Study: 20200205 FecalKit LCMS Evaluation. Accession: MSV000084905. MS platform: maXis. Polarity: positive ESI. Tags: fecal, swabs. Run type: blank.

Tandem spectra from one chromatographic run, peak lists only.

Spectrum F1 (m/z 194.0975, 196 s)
m/z | Relative
84.9328 | 0.07
118.8857 | 0.06
130.9305 | 0.08
130.9773 | 0.13
135.0201 | 0.25
136.9159 | 0.06
148.0877 | 0.07
152.9242 | 0.11
158.9701 | 0.07
194.0991 | 1.00

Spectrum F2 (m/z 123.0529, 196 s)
m/z | Relative
81.9059 | 0.41
99.9193 | 0.14
105.0455 | 0.30
106.0067 | 0.20
108.9285 | 0.21
109.9145 | 0.20
113.8649 | 0.08
113.9367 | 1.00
114.9047 | 0.23
123.0558 | 0.81

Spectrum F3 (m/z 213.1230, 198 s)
m/z | Relative
84.9292 | 0.16
125.9627 | 0.42
131.0015 | 0.11
131.9020 | 0.17
143.9695 | 0.17
177.0698 | 0.15
190.9355 | 0.09
195.1131 | 0.18
197.0889 | 0.10
213.1244 | 1.00

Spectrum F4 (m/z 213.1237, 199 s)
m/z | Relative
84.9276 | 0.20
111.0078 | 0.13
122.9279 | 0.09
125.9610 | 0.36
127.0136 | 0.10
129.0214 | 0.13
161.9817 | 0.09
194.1087 | 0.09
195.1166 | 0.14
213.1232 | 1.00

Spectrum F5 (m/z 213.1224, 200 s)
m/z | Relative
84.9279 | 0.19
111.0102 | 0.08
123.0571 | 0.08
125.9628 | 0.26
131.9083 | 0.14
194.9557 | 0.07
195.1167 | 0.08
197.0962 | 0.10
204.9230 | 0.09
213.1216 | 1.00

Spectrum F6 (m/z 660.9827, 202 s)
m/z | Relative
99.9532 | 0.76
320.2133 | 0.72
434.1534 | 1.00
555.4358 | 0.70
573.0070 | 0.74
582.4824 | 0.83
592.2473 | 0.72
594.4874 | 0.85
602.0125 | 0.72
608.8303 | 0.91

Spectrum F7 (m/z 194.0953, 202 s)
m/z | Relative
87.0192 | 0.08
133.9340 | 0.08
135.0221 | 0.14
136.0243 | 0.12
143.0385 | 0.09
145.9915 | 0.10
150.8831 | 0.08
172.9669 | 0.11
182.0668 | 0.11
194.0980 | 1.00

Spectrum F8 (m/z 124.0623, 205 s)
m/z | Relative
84.9284 | 0.25
92.9704 | 0.04
114.9202 | 0.04
115.9370 | 0.05
124.0614 | 1.00

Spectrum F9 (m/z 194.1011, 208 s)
m/z | Relative
125.9591 | 0.08
135.0187 | 0.18
148.9938 | 0.08
151.9562 | 0.06
153.0112 | 0.06
155.0145 | 0.06
170.9206 | 0.07
170.9474 | 0.10
171.0284 | 0.09
194.0990 | 1.00

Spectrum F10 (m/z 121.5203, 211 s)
m/z | Relative
79.9714 | 0.49
80.9477 | 0.62
81.0377 | 0.90
87.9932 | 1.00
99.9173 | 0.90
111.9393 | 0.80

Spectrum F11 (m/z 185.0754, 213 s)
m/z | Relative
84.9274 | 0.31
101.9206 | 0.16
102.9507 | 0.17
114.9416 | 0.18
125.9580 | 0.19
127.0695 | 0.32
143.9741 | 0.27
145.0787 | 0.65
163.0918 | 1.00
181.1073 | 0.18

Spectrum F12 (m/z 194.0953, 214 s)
m/z | Relative
84.9301 | 0.05
112.9585 | 0.06
130.9781 | 0.05
131.0122 | 0.05
135.0193 | 0.29
152.0305 | 0.05
168.9512 | 0.05
170.9531 | 0.06
174.8899 | 0.07
194.0991 | 1.00

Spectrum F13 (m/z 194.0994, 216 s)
m/z | Relative
112.9650 | 0.10
129.0352 | 0.08
133.9450 | 0.08
134.9163 | 0.09
135.0193 | 0.37
136.9192 | 0.06
166.9531 | 0.11
178.9860 | 0.13
191.0582 | 0.11
194.1000 | 1.00

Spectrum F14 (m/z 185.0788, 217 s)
m/z | Relative
84.9285 | 0.37
127.0657 | 0.24
128.9574 | 0.15
130.9778 | 0.15
143.9084 | 0.16
145.0795 | 1.00
161.9839 | 0.19
163.0918 | 0.77
168.9465 | 0.15
181.1054 | 0.52

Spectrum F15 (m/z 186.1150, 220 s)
m/z | Relative
84.9286 | 0.23
98.9562 | 0.15
99.9448 | 0.14
127.0690 | 0.50
144.9730 | 0.14
145.0808 | 1.00
153.9846 | 0.14
158.9064 | 0.13
163.0924 | 0.84
181.1073 | 0.18

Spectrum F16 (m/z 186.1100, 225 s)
m/z | Relative
74.9939 | 0.13
89.0101 | 0.21
127.0685 | 0.42
143.9742 | 0.18
145.0806 | 0.74
145.9398 | 0.14
146.0857 | 0.16
163.0937 | 1.00
164.0417 | 0.14
186.1106 | 0.56

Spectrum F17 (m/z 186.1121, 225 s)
m/z | Relative
74.9916 | 0.07
84.9291 | 0.10
89.0097 | 0.09
127.0689 | 0.24
143.9724 | 0.09
144.9711 | 0.06
145.0795 | 0.24
163.0936 | 1.00
178.9677 | 0.06
181.1050 | 0.06

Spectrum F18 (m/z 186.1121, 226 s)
m/z | Relative
103.0303 | 0.06
117.9536 | 0.05
127.0661 | 0.37
143.9343 | 0.05
145.0813 | 0.61
146.0832 | 0.06
163.0928 | 1.00
164.0940 | 0.08
181.1030 | 0.15
186.1109 | 0.29

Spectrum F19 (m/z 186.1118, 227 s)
m/z | Relative
84.9302 | 0.14
89.0083 | 0.10
99.0337 | 0.13
127.0680 | 0.35
145.0816 | 0.57
145.9124 | 0.06
163.0932 | 1.00
164.0941 | 0.07
181.1061 | 0.11
186.1123 | 0.17

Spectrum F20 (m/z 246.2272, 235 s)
m/z | Relative
82.9111 | 0.05
115.0103 | 0.07
124.0632 | 0.23
130.9796 | 0.05
157.1050 | 0.05
176.8941 | 0.05
203.8674 | 0.06
215.9109 | 0.05
228.2169 | 0.07
246.2266 | 1.00

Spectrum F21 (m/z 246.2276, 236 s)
m/z | Relative
107.9370 | 0.02
107.9658 | 0.02
124.0613 | 0.11
162.9503 | 0.02
171.9895 | 0.02
195.0014 | 0.02
198.9642 | 0.02
200.0681 | 0.02
227.1692 | 0.05
246.2281 | 1.00

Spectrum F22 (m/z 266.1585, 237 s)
m/z | Relative
154.0053 | 0.08
156.9920 | 0.08
164.9031 | 0.07
174.8664 | 0.07
180.9991 | 0.07
184.8621 | 0.07
191.0515 | 0.14
206.9626 | 0.07
231.0055 | 0.07
266.1589 | 1.00

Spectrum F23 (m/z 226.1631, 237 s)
m/z | Relative
115.0077 | 0.27
121.0715 | 0.15
123.0526 | 0.14
145.9091 | 0.12
180.1514 | 0.20
184.9823 | 0.15
192.9957 | 0.12
198.1590 | 0.25
207.0893 | 0.33
226.1655 | 1.00

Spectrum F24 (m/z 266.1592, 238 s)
m/z | Relative
111.0529 | 0.11
133.0381 | 0.08
145.0002 | 0.08
155.9239 | 0.10
166.0515 | 0.08
176.9868 | 0.10
200.9943 | 0.11
210.9798 | 0.09
247.1110 | 0.08
266.1598 | 1.00

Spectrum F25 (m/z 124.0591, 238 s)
m/z | Relative
84.9295 | 0.07
91.0142 | 0.03
108.9267 | 0.03
109.9161 | 0.03
113.9393 | 0.10
115.9400 | 0.04
124.0614 | 1.00

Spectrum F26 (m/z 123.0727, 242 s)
m/z | Relative
83.0275 | 0.15
90.9207 | 0.15
97.9047 | 0.12
99.9192 | 0.40
105.9738 | 0.10
113.9365 | 1.00
114.9347 | 0.14
115.9138 | 0.26
118.9166 | 0.13
121.0758 | 0.11

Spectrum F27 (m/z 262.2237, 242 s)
m/z | Relative
148.9865 | 0.11
172.9879 | 0.12
179.0159 | 0.11
186.9666 | 0.11
192.9610 | 0.11
214.1976 | 0.14
224.0680 | 0.11
233.9684 | 0.15
240.0871 | 0.15
262.2205 | 1.00

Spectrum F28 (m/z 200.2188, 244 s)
m/z | Relative
113.0674 | 0.07
113.9676 | 0.08
123.0549 | 0.09
128.9258 | 0.14
129.0458 | 0.07
141.9509 | 0.07
158.9310 | 0.10
175.9605 | 0.09
176.9579 | 0.21
200.2199 | 1.00

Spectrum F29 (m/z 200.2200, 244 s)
m/z | Relative
82.9145 | 0.16
116.1185 | 0.13
125.9578 | 0.08
130.9746 | 0.09
135.9199 | 0.10
141.9435 | 0.08
150.9340 | 0.08
158.9435 | 0.13
181.9640 | 0.07
200.2192 | 1.00

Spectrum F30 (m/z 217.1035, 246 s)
m/z | Relative
92.0264 | 0.56
112.9655 | 0.59
113.9372 | 0.49
144.0060 | 0.73
148.9885 | 1.00
152.9637 | 0.62
176.9844 | 0.63
177.9851 | 0.93
191.0135 | 0.49
198.9857 | 0.68

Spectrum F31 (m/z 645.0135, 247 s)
m/z | Relative
125.0005 | 0.26
208.9314 | 0.34
213.0570 | 0.23
511.8981 | 0.25
534.9563 | 0.29
549.7809 | 0.28
575.5895 | 0.24
600.9211 | 0.32
641.5052 | 0.23
645.0101 | 1.00

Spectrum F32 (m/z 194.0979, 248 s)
m/z | Relative
76.8934 | 0.10
84.9332 | 0.12
89.0284 | 0.08
102.9209 | 0.06
122.0306 | 0.08
130.9768 | 0.16
135.0203 | 0.27
145.9674 | 0.11
152.8721 | 0.07
194.1001 | 1.00

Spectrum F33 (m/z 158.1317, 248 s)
m/z | Relative
106.9675 | 0.10
113.0355 | 0.06
115.9331 | 0.26
115.9587 | 0.05
115.9761 | 0.05
116.9603 | 0.06
117.9061 | 0.07
128.9221 | 0.10
143.9443 | 0.06
158.1323 | 1.00

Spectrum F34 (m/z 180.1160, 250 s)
m/z | Relative
96.9106 | 0.09
117.8892 | 0.06
124.9495 | 0.08
137.0325 | 0.08
138.9621 | 0.12
138.9831 | 0.12
141.9261 | 0.05
150.0083 | 0.09
158.9453 | 0.11
180.1148 | 1.00

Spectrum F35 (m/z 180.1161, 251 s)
m/z | Relative
97.9403 | 0.09
133.0374 | 0.10
134.9158 | 0.16
137.0735 | 0.08
139.0348 | 0.11
140.0086 | 0.09
150.8753 | 0.10
157.9538 | 0.19
170.0540 | 0.11
180.1169 | 1.00

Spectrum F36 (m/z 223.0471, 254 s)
m/z | Relative
123.0561 | 0.09
151.0063 | 0.08
164.0373 | 0.07
187.0449 | 0.08
190.9827 | 0.35
192.9793 | 0.10
207.0133 | 0.99
208.0180 | 0.15
208.9902 | 0.18
223.0490 | 1.00

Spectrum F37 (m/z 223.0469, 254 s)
m/z | Relative
111.0110 | 0.06
121.0031 | 0.06
130.8684 | 0.06
141.9352 | 0.13
142.9569 | 0.14
169.0071 | 0.05
190.9839 | 0.14
207.0130 | 0.69
208.9910 | 0.19
223.0471 | 1.00

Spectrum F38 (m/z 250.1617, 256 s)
m/z | Relative
80.9164 | 0.11
130.8620 | 0.08
178.0724 | 0.13
184.8848 | 0.09
185.0492 | 0.10
210.0750 | 0.10
212.9223 | 0.09
220.0842 | 0.09
231.0530 | 0.11
250.1628 | 1.00

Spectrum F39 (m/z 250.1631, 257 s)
m/z | Relative
114.9417 | 0.12
130.9778 | 0.12
152.9777 | 0.09
180.9457 | 0.09
184.9310 | 0.11
185.9270 | 0.09
209.0302 | 0.10
218.0530 | 0.12
227.0127 | 0.09
250.1655 | 1.00

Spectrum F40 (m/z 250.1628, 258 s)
m/z | Relative
97.0385 | 0.12
115.0097 | 0.07
138.9844 | 0.07
177.9417 | 0.09
204.9042 | 0.07
207.0585 | 0.07
212.9848 | 0.07
226.9373 | 0.07
233.1010 | 0.07
250.1640 | 1.00

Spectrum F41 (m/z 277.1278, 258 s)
m/z | Relative
175.9135 | 0.10
184.0109 | 0.12
196.8412 | 0.28
211.9615 | 0.19
212.9266 | 0.11
219.0820 | 0.10
220.0009 | 0.10
246.9417 | 0.10
269.0947 | 0.13
277.1270 | 1.00

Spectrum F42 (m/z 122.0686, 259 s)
m/z | Relative
80.9107 | 0.04
82.9481 | 0.04
99.9076 | 0.05
100.9124 | 0.05
102.9922 | 0.05
113.9366 | 0.25
122.0714 | 1.00

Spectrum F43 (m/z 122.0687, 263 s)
m/z | Relative
90.9143 | 0.07
97.9150 | 0.06
105.0164 | 0.09
105.0427 | 0.07
113.9396 | 0.23
117.9055 | 0.04
122.0704 | 1.00

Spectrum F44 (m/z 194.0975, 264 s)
m/z | Relative
84.9266 | 0.10
96.9963 | 0.12
98.9468 | 0.09
135.0216 | 0.55
136.0235 | 0.08
141.0364 | 0.10
156.9870 | 0.16
171.9798 | 0.10
172.0694 | 0.10
194.1001 | 1.00

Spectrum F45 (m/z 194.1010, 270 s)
m/z | Relative
107.0548 | 0.08
126.9818 | 0.07
135.0170 | 0.35
139.0292 | 0.06
148.9732 | 0.11
151.9294 | 0.07
159.9608 | 0.06
162.9625 | 0.07
178.8821 | 0.06
194.0993 | 1.00

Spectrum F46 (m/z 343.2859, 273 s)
m/z | Relative
82.0405 | 0.06
141.0839 | 0.05
187.8967 | 0.05
240.2173 | 1.00
241.2175 | 0.20
259.9223 | 0.10
319.9165 | 0.07
324.2901 | 0.08
326.2542 | 0.06
341.1404 | 0.08

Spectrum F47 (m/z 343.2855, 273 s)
m/z | Relative
130.9796 | 0.05
138.9823 | 0.05
154.9762 | 0.05
175.0878 | 0.05
240.2165 | 1.00
241.2205 | 0.37
300.9042 | 0.09
313.0124 | 0.05
341.2572 | 0.05
343.2867 | 0.17

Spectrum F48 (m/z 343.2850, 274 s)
m/z | Relative
195.0499 | 0.06
219.0802 | 0.05
231.0707 | 0.05
240.2176 | 1.00
241.2207 | 0.28
254.8542 | 0.06
309.9951 | 0.06
318.3484 | 0.05
341.1471 | 0.05
343.2807 | 0.14

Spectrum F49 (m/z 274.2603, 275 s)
m/z | Relative
76.9381 | 0.12
99.9579 | 0.17
156.9937 | 0.10
178.0055 | 0.11
211.0300 | 0.11
228.9518 | 0.12
229.9773 | 0.10
252.9984 | 0.12
255.1101 | 0.10
274.2623 | 1.00

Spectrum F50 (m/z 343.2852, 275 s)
m/z | Relative
114.8711 | 0.08
176.9960 | 0.09
178.9219 | 0.08
183.0793 | 0.07
240.2158 | 1.00
241.2217 | 0.15
242.2269 | 0.07
244.0941 | 0.07
302.1385 | 0.08
322.9873 | 0.07

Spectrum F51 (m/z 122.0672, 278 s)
m/z | Relative
81.9058 | 0.72
98.9756 | 0.41
99.9136 | 0.27
112.9390 | 0.32
113.9367 | 1.00
115.9253 | 0.42

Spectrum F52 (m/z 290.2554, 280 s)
m/z | Relative
85.0674 | 0.08
90.9475 | 0.09
115.0094 | 0.14
195.9307 | 0.09
205.0310 | 0.09
226.8768 | 0.08
234.0396 | 0.08
242.2299 | 0.27
242.8985 | 0.08
290.2581 | 1.00

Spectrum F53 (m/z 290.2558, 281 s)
m/z | Relative
90.9460 | 0.07
172.0133 | 0.08
220.9154 | 0.15
223.9565 | 0.07
229.9607 | 0.15
233.0547 | 0.07
242.2369 | 0.15
266.9597 | 0.08
288.2372 | 0.08
290.2559 | 1.00

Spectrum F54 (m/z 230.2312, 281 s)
m/z | Relative
138.9789 | 0.08
153.8958 | 0.10
167.9431 | 0.10
171.0261 | 0.08
172.0629 | 0.07
196.0371 | 0.11
213.1269 | 0.09
219.9437 | 0.09
225.9120 | 0.09
230.2316 | 1.00

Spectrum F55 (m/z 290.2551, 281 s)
m/z | Relative
163.0487 | 0.07
166.9674 | 0.07
215.9968 | 0.08
218.8378 | 0.07
220.9250 | 0.07
224.8992 | 0.09
226.8843 | 0.07
228.9005 | 0.07
277.2328 | 0.08
290.2562 | 1.00

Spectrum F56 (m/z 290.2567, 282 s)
m/z | Relative
167.1214 | 0.06
204.0199 | 0.07
224.9202 | 0.07
227.9559 | 0.07
228.2129 | 0.08
242.2296 | 0.16
242.9951 | 0.07
250.9240 | 0.12
260.9432 | 0.07
290.2575 | 1.00

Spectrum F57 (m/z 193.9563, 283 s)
m/z | Relative
84.9292 | 0.49
87.0117 | 0.26
130.9777 | 0.28
133.9444 | 0.32
135.0178 | 1.00
136.0293 | 0.32
153.0071 | 0.29
160.9762 | 0.42
164.9610 | 0.27
181.0731 | 0.25

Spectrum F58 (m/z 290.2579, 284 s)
m/z | Relative
104.0406 | 0.06
185.9459 | 0.06
204.9771 | 0.06
206.8625 | 0.06
228.9821 | 0.11
237.0289 | 0.07
239.0029 | 0.07
242.2310 | 0.27
266.9264 | 0.08
290.2578 | 1.00

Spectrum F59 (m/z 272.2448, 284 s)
m/z | Relative
125.0713 | 0.27
138.9895 | 0.24
176.0096 | 0.26
190.9173 | 0.25
241.0725 | 0.33
249.8864 | 0.30
250.9509 | 0.25
254.2364 | 0.47
260.1420 | 0.24
272.2416 | 1.00

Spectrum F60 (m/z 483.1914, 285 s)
m/z | Relative
112.9666 | 0.13
173.0543 | 0.18
206.1070 | 0.16
287.9270 | 0.13
301.9172 | 0.14
364.2010 | 0.16
408.6715 | 0.13
409.0098 | 0.14
441.5037 | 0.15
483.1980 | 1.00

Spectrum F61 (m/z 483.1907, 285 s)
m/z | Relative
137.0708 | 0.13
140.9944 | 0.33
214.8607 | 0.11
265.0906 | 0.12
271.0364 | 0.15
271.9326 | 0.13
310.8976 | 0.13
312.0955 | 0.24
436.8683 | 0.11
483.1889 | 1.00

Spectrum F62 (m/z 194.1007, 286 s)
m/z | Relative
76.8951 | 0.08
130.9839 | 0.07
135.0176 | 0.10
136.0230 | 0.05
152.8998 | 0.06
152.9143 | 0.06
158.9519 | 0.07
167.0193 | 0.05
186.9537 | 0.05
194.1003 | 1.00

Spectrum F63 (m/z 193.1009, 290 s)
m/z | Relative
82.9119 | 0.38
98.9577 | 0.56
130.9821 | 0.79
135.0204 | 1.00
137.0020 | 0.62
152.9585 | 0.34
158.0551 | 0.38
163.9682 | 0.34
166.9951 | 0.38
178.9431 | 0.34

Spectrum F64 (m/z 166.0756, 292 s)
m/z | Relative
84.9285 | 1.00
94.9918 | 0.04
102.9419 | 0.05
112.9416 | 0.04
124.0631 | 0.13
125.9600 | 0.48
130.9787 | 0.07
143.9727 | 0.16
149.9901 | 0.04
166.0779 | 0.11

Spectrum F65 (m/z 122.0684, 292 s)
m/z | Relative
80.9159 | 0.05
81.9044 | 0.04
99.9202 | 0.08
109.9142 | 0.03
112.9379 | 0.05
113.9365 | 0.38
122.0706 | 1.00

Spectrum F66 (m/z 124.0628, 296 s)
m/z | Relative
81.0429 | 0.02
83.0288 | 0.12
84.0303 | 0.02
84.9373 | 0.04
113.9353 | 0.06
116.9482 | 0.02
120.0063 | 0.02
124.0604 | 1.00

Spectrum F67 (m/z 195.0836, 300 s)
m/z | Relative
84.9277 | 0.14
95.0192 | 0.22
99.9653 | 0.20
125.9111 | 0.16
135.0186 | 0.98
157.0071 | 0.25
166.9928 | 0.15
167.0486 | 0.88
167.9161 | 0.15
195.0840 | 1.00

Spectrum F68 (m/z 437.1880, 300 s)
m/z | Relative
80.9170 | 0.05
184.0059 | 0.05
241.9201 | 0.06
297.1524 | 0.04
304.1066 | 0.06
404.0068 | 0.05
405.1467 | 0.05
415.1749 | 0.04
435.2957 | 0.05
437.1878 | 1.00

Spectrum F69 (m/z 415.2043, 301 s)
m/z | Relative
119.0590 | 1.00
120.0637 | 0.09
129.0310 | 0.07
133.0393 | 0.06
135.0567 | 0.25
210.9321 | 0.04
216.9020 | 0.04
223.9670 | 0.04
262.8496 | 0.04
415.2082 | 0.12

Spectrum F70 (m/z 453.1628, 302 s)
m/z | Relative
189.8387 | 0.10
266.9375 | 0.10
271.2939 | 0.12
328.0224 | 0.09
368.8076 | 0.09
398.0380 | 0.09
412.9850 | 0.08
428.4956 | 0.09
451.2652 | 0.10
453.1624 | 1.00

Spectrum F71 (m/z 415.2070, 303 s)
m/z | Relative
119.0584 | 1.00
120.0638 | 0.18
133.0402 | 0.09
135.0588 | 0.24
192.9108 | 0.09
281.1263 | 0.10
338.0769 | 0.15
361.2356 | 0.08
366.0210 | 0.10
415.2082 | 0.11

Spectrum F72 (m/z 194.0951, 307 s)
m/z | Relative
84.9275 | 0.07
126.0156 | 0.10
133.9548 | 0.08
135.0169 | 0.27
152.9360 | 0.08
158.9720 | 0.10
177.0546 | 0.08
178.9753 | 0.07
183.0922 | 0.09
194.0973 | 1.00

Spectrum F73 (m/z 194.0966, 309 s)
m/z | Relative
108.9323 | 0.08
109.9316 | 0.08
133.9420 | 0.09
135.0188 | 0.29
148.9834 | 0.08
151.9162 | 0.08
152.9236 | 0.10
174.9692 | 0.09
189.9146 | 0.12
194.0993 | 1.00

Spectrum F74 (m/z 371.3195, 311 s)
m/z | Relative
97.0774 | 0.15
243.9207 | 0.20
268.2499 | 1.00
277.2748 | 0.15
334.0134 | 0.16
334.8499 | 0.15
343.8965 | 0.20
350.1030 | 0.15
359.9948 | 0.17
371.3210 | 0.15

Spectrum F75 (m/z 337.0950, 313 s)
m/z | Relative
117.0110 | 0.09
161.0151 | 0.10
173.9976 | 0.10
198.9826 | 0.09
253.9128 | 0.09
274.9524 | 0.10
279.1419 | 0.14
285.1278 | 0.09
297.3235 | 0.11
337.0947 | 1.00

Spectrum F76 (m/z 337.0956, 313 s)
m/z | Relative
129.0321 | 0.12
136.8968 | 0.10
221.0960 | 0.10
240.0793 | 0.10
280.8765 | 0.13
284.2009 | 0.10
291.2294 | 0.11
301.8759 | 0.12
325.9563 | 0.12
337.0974 | 1.00

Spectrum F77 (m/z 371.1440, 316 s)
m/z | Relative
152.9981 | 0.71
210.8901 | 0.69
212.8627 | 0.71
229.8828 | 0.60
244.9850 | 0.67
247.9142 | 1.00
269.9540 | 0.88
270.9652 | 0.67
290.0221 | 0.71
311.0960 | 0.84

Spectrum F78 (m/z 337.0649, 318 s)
m/z | Relative
208.9471 | 0.06
223.0840 | 0.09
265.1207 | 0.06
268.8638 | 0.09
273.2039 | 0.06
278.9280 | 0.06
292.8873 | 0.07
315.2126 | 0.08
335.2120 | 0.15
337.0644 | 1.00

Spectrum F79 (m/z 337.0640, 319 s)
m/z | Relative
101.0295 | 0.13
162.8976 | 0.14
211.0844 | 0.15
283.2181 | 0.13
288.8918 | 0.12
303.0874 | 0.12
321.9261 | 0.12
335.1691 | 0.23
335.2145 | 0.32
337.0668 | 1.00

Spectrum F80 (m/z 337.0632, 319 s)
m/z | Relative
187.0862 | 0.07
197.0982 | 0.08
208.1218 | 0.09
257.0901 | 0.08
272.8881 | 0.08
282.8883 | 0.10
299.0762 | 0.08
310.9348 | 0.13
322.0326 | 0.08
337.0656 | 1.00

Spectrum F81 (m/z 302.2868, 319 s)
m/z | Relative
123.0571 | 0.57
155.0811 | 0.62
168.8267 | 0.51
173.9437 | 0.67
210.9925 | 0.54
256.0595 | 0.68
259.8954 | 0.89
264.8630 | 0.73
284.2912 | 1.00
297.7846 | 0.54

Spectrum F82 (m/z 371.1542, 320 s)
m/z | Relative
211.0768 | 0.18
212.2266 | 0.18
229.9078 | 0.20
273.0903 | 0.17
330.8359 | 0.18
336.9708 | 0.18
340.9837 | 0.18
348.8663 | 0.21
369.2697 | 0.17
371.1562 | 1.00

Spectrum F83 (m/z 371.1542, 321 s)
m/z | Relative
77.9719 | 0.14
97.9602 | 0.15
173.0057 | 0.14
255.1175 | 0.15
290.9698 | 0.14
323.9521 | 0.14
327.3810 | 0.15
343.2195 | 0.16
349.9989 | 0.15
371.1577 | 1.00

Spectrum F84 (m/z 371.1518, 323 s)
m/z | Relative
173.0382 | 0.05
183.0816 | 0.05
228.8969 | 0.05
247.9203 | 0.06
315.0572 | 0.05
319.1940 | 0.05
335.0209 | 0.05
338.9882 | 0.07
348.9943 | 0.06
371.1550 | 1.00

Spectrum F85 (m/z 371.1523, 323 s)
m/z | Relative
122.9940 | 0.08
225.9123 | 0.12
229.9230 | 0.08
238.0296 | 0.08
240.9351 | 0.09
326.9397 | 0.08
327.9876 | 0.09
328.9838 | 0.15
346.9754 | 0.08
371.1556 | 1.00

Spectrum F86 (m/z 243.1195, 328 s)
m/z | Relative
141.9048 | 0.08
144.0289 | 0.06
144.9570 | 0.07
160.8613 | 0.07
168.9635 | 0.09
184.8860 | 0.07
185.9447 | 0.09
201.0042 | 0.09
218.9152 | 0.11
243.1203 | 1.00

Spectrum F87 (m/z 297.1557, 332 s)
m/z | Relative
83.0577 | 0.09
83.9439 | 0.11
133.0837 | 0.10
138.9820 | 0.10
180.9333 | 0.09
186.9316 | 0.08
229.9877 | 0.09
256.1468 | 0.09
295.1413 | 0.09
297.1555 | 1.00

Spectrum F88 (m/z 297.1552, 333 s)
m/z | Relative
82.9197 | 0.11
116.9575 | 0.09
137.0710 | 0.08
138.9542 | 0.08
196.8402 | 0.10
232.9103 | 0.12
251.1926 | 0.09
254.9146 | 0.15
295.1361 | 0.09
297.1536 | 1.00

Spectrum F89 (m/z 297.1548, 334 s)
m/z | Relative
119.0542 | 0.07
177.1106 | 0.10
193.0554 | 0.10
220.9642 | 0.10
232.0934 | 0.07
242.8708 | 0.06
246.9973 | 0.06
258.8526 | 0.06
269.9655 | 0.07
297.1554 | 1.00

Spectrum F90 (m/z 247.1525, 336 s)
m/z | Relative
124.0618 | 1.00
125.0652 | 0.14
131.9816 | 0.09
148.0622 | 0.13
177.9286 | 0.09
188.8999 | 0.10
221.1291 | 0.09
238.0859 | 0.09
240.8951 | 0.08
247.1529 | 0.22

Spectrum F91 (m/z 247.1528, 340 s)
m/z | Relative
111.0129 | 0.09
122.1138 | 0.09
124.0616 | 1.00
125.0611 | 0.09
130.9727 | 0.07
148.0590 | 0.13
159.0805 | 0.09
160.9678 | 0.07
165.0903 | 0.10
218.1662 | 0.08

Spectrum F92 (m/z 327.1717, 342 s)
m/z | Relative
137.1107 | 0.11
154.9591 | 0.11
163.0941 | 0.12
203.0370 | 0.11
215.8880 | 0.10
219.0970 | 0.11
251.9752 | 0.10
262.9172 | 0.21
279.9730 | 0.10
327.1675 | 1.00

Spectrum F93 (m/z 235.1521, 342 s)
m/z | Relative
82.9894 | 0.07
133.9048 | 0.07
139.0301 | 0.06
176.9870 | 0.09
178.9341 | 0.08
179.0854 | 0.15
190.9404 | 0.09
213.9940 | 0.07
219.1205 | 0.09
235.1520 | 1.00

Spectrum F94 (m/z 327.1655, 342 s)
m/z | Relative
76.9708 | 0.08
94.9839 | 0.08
192.9276 | 0.11
242.8654 | 0.11
246.8579 | 0.09
251.1123 | 0.08
297.0531 | 0.09
322.7406 | 0.12
325.1115 | 0.16
327.1686 | 1.00

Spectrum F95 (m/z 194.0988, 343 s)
m/z | Relative
97.9639 | 0.09
115.9354 | 0.08
135.0201 | 0.17
135.0553 | 0.07
136.0262 | 0.13
147.0578 | 0.13
151.9568 | 0.08
170.9644 | 0.07
188.9066 | 0.07
194.0988 | 1.00

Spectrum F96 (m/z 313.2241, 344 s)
m/z | Relative
124.0645 | 0.15
127.0697 | 0.13
182.9144 | 0.15
185.0626 | 0.15
213.0958 | 0.14
219.1228 | 0.12
285.1468 | 0.13
293.2428 | 0.15
297.2098 | 0.15
313.2243 | 1.00

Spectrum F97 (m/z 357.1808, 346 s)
m/z | Relative
113.0324 | 0.14
115.9296 | 0.11
161.0687 | 0.13
253.8839 | 0.13
272.9499 | 0.11
301.8665 | 0.14
304.2103 | 0.16
305.0490 | 0.15
327.1659 | 0.33
357.1781 | 1.00

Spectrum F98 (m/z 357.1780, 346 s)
m/z | Relative
130.0520 | 0.11
134.8890 | 0.10
185.1175 | 0.10
217.0808 | 0.11
220.9195 | 0.13
234.8583 | 0.10
246.9011 | 0.11
253.2054 | 0.13
346.1891 | 0.11
357.1797 | 1.00

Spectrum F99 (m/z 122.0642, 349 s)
m/z | Relative
80.9507 | 0.23
81.9049 | 0.25
99.9183 | 0.22
100.9121 | 0.24
113.9369 | 1.00
115.9157 | 0.17

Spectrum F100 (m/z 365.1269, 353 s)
m/z | Relative
99.9599 | 0.11
191.0117 | 0.11
235.0849 | 0.10
294.9407 | 0.12
301.1574 | 0.10
305.8755 | 0.14
324.8890 | 0.11
341.9996 | 0.10
363.1756 | 0.10
365.1275 | 1.00

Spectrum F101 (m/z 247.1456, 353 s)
m/z | Relative
124.0610 | 1.00
130.9712 | 0.08
148.0666 | 0.26
173.1155 | 0.08
194.1111 | 0.11
203.1241 | 0.10
210.0495 | 0.08
211.0649 | 0.08
212.1261 | 0.18
221.1321 | 0.09

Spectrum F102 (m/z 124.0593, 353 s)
m/z | Relative
83.0291 | 0.07
84.0118 | 0.03
84.9276 | 0.01
90.9169 | 0.04
97.9028 | 0.02
113.9374 | 0.02
115.9157 | 0.02
115.9413 | 0.02
116.9449 | 0.02
124.0609 | 1.00

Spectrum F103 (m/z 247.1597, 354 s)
m/z | Relative
97.9628 | 0.07
124.0616 | 1.00
195.1149 | 0.05
203.1211 | 0.11
215.9763 | 0.06
221.1312 | 0.07
224.8257 | 0.06
224.9236 | 0.05
231.9213 | 0.06
234.0534 | 0.07

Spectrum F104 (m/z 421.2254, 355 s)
m/z | Relative
163.9395 | 0.13
188.9387 | 0.13
299.0111 | 0.13
351.8778 | 0.12
354.2323 | 0.14
362.1491 | 0.13
375.3882 | 0.12
400.9906 | 0.13
419.1763 | 0.12
421.2256 | 1.00

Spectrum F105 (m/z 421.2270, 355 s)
m/z | Relative
123.0906 | 0.05
146.9584 | 0.12
202.0382 | 0.06
237.9437 | 0.05
273.9904 | 0.05
347.9996 | 0.05
395.4812 | 0.05
402.8567 | 0.05
419.1613 | 0.07
421.2277 | 1.00

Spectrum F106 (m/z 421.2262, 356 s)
m/z | Relative
90.9450 | 0.09
221.0397 | 0.07
223.0867 | 0.08
242.0006 | 0.08
321.1324 | 0.09
340.0085 | 0.07
358.7801 | 0.09
361.8382 | 0.08
366.4306 | 0.08
421.2261 | 1.00

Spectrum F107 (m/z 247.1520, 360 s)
m/z | Relative
123.8361 | 0.11
124.0608 | 1.00
134.9394 | 0.10
138.9796 | 0.11
148.0658 | 0.16
149.0726 | 0.10
189.1006 | 0.10
222.9059 | 0.13
231.1228 | 0.15
247.1539 | 0.15

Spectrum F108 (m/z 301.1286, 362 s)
m/z | Relative
124.9657 | 0.15
144.0773 | 0.18
163.0549 | 0.13
186.8148 | 0.16
198.8329 | 0.13
254.9775 | 0.22
257.9644 | 0.15
263.1135 | 0.14
299.1453 | 0.15
301.1284 | 1.00

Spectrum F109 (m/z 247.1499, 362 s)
m/z | Relative
124.0615 | 1.00
131.0114 | 0.08
145.9638 | 0.06
176.8708 | 0.07
184.9687 | 0.07
189.1034 | 0.11
198.0713 | 0.08
212.1264 | 0.19
216.8993 | 0.07
247.1495 | 0.23

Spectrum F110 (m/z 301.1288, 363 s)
m/z | Relative
122.8491 | 0.05
132.0540 | 0.06
158.0055 | 0.07
229.1057 | 0.10
232.9846 | 0.06
245.0627 | 0.07
273.0757 | 0.06
277.9367 | 0.06
299.1364 | 0.06
301.1289 | 1.00

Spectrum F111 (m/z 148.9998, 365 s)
m/z | Relative
80.9618 | 0.06
84.9295 | 0.04
93.0078 | 0.05
109.9804 | 0.06
121.0020 | 0.32
122.0065 | 0.05
131.9778 | 0.07
135.0794 | 0.04
146.0359 | 0.04
149.0004 | 1.00

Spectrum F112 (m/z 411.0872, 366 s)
m/z | Relative
85.9755 | 0.03
153.0071 | 0.03
231.9108 | 0.04
265.1320 | 0.03
329.0471 | 0.03
337.0103 | 0.03
351.1479 | 0.03
381.1940 | 0.03
396.0463 | 0.03
411.0856 | 1.00

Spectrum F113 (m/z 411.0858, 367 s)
m/z | Relative
80.9179 | 0.04
123.0918 | 0.06
151.1306 | 0.04
177.9347 | 0.04
215.1307 | 0.04
253.1256 | 0.05
342.3139 | 0.07
366.1370 | 0.04
409.2195 | 0.08
411.0870 | 1.00

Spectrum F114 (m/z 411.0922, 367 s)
m/z | Relative
80.9152 | 0.07
137.0321 | 0.07
209.0112 | 0.07
295.8553 | 0.07
350.8867 | 0.10
356.9995 | 0.07
388.8850 | 0.08
406.9519 | 0.09
409.2082 | 0.11
411.0904 | 1.00

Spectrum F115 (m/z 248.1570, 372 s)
m/z | Relative
124.0604 | 1.00
125.0625 | 0.17
132.8628 | 0.06
148.0646 | 0.06
165.0419 | 0.06
180.9059 | 0.06
203.1239 | 0.07
207.1198 | 0.13
212.1243 | 0.07
248.1555 | 0.08

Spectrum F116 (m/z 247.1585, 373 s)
m/z | Relative
83.0288 | 0.07
124.0623 | 1.00
125.0645 | 0.15
132.9581 | 0.06
168.8453 | 0.06
171.0979 | 0.06
183.0907 | 0.08
206.1267 | 0.08
214.1344 | 0.07
221.1242 | 0.09

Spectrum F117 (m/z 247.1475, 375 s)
m/z | Relative
98.0807 | 0.08
124.0604 | 1.00
125.0665 | 0.19
151.0647 | 0.07
164.9980 | 0.08
206.1225 | 0.07
218.9412 | 0.09
221.1321 | 0.09
224.0000 | 0.07
247.1510 | 0.26

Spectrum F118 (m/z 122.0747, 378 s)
m/z | Relative
78.9519 | 0.02
99.9197 | 0.06
103.9792 | 0.02
112.9387 | 0.02
113.9360 | 0.13
115.9165 | 0.01
122.0711 | 1.00
